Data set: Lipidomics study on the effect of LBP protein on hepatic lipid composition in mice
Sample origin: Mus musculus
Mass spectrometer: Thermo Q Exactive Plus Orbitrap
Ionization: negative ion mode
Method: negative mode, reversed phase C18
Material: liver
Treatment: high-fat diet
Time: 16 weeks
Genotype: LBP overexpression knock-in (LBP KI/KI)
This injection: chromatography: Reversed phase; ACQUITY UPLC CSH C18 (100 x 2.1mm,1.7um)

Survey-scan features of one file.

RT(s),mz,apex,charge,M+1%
400,843.5137,1.9e5,1,56
400,691.4244,1.6e5,1,55
400,599.4891,7.8e4,-,-
400,899.5238,7.7e4,-,-
400,626.5075,6.0e4,-,-
400,324.2522,4.1e4,-,-
402,609.5178,1.3e5,-,-
402,650.8645,1.1e5,-,-
402,854.4925,5.4e4,-,-
402,560.8823,3.6e4,-,-
403,582.8775,2.0e5,-,-
403,718.8516,6.1e4,-,-
403,686.8339,4.3e4,-,-
403,268.9402,3.6e4,-,-
404,439.8856,7.0e4,-,-
404,588.8341,4.3e4,-,-
404,312.2242,3.9e4,-,-
406,616.4585,2.8e5,1,47
406,530.8628,1.9e5,-,-
406,452.8451,5.5e4,-,-
406,702.8072,5.5e4,-,-
406,307.8537,4.3e4,-,-
407,503.8783,6.4e4,-,-
407,642.4354,4.6e4,-,-
409,769.4982,2.3e5,1,45
409,322.9019,1.0e5,-,-
409,666.8376,7.6e4,-,-
409,566.8337,6.9e4,-,-
409,279.8547,4.6e4,-,-
410,905.5146,9.5e4,-,-
410,855.4976,6.7e4,-,-
410,836.5600,5.6e4,-,-
410,520.8473,5.4e4,-,-
410,498.9124,5.0e4,-,-
410,692.8513,4.5e4,-,-
410,428.9588,3.9e4,-,-
410,472.9135,3.8e4,-,-
411,510.8781,9.2e4,-,-
411,390.8895,8.0e4,-,-
411,371.8985,6.8e4,-,-
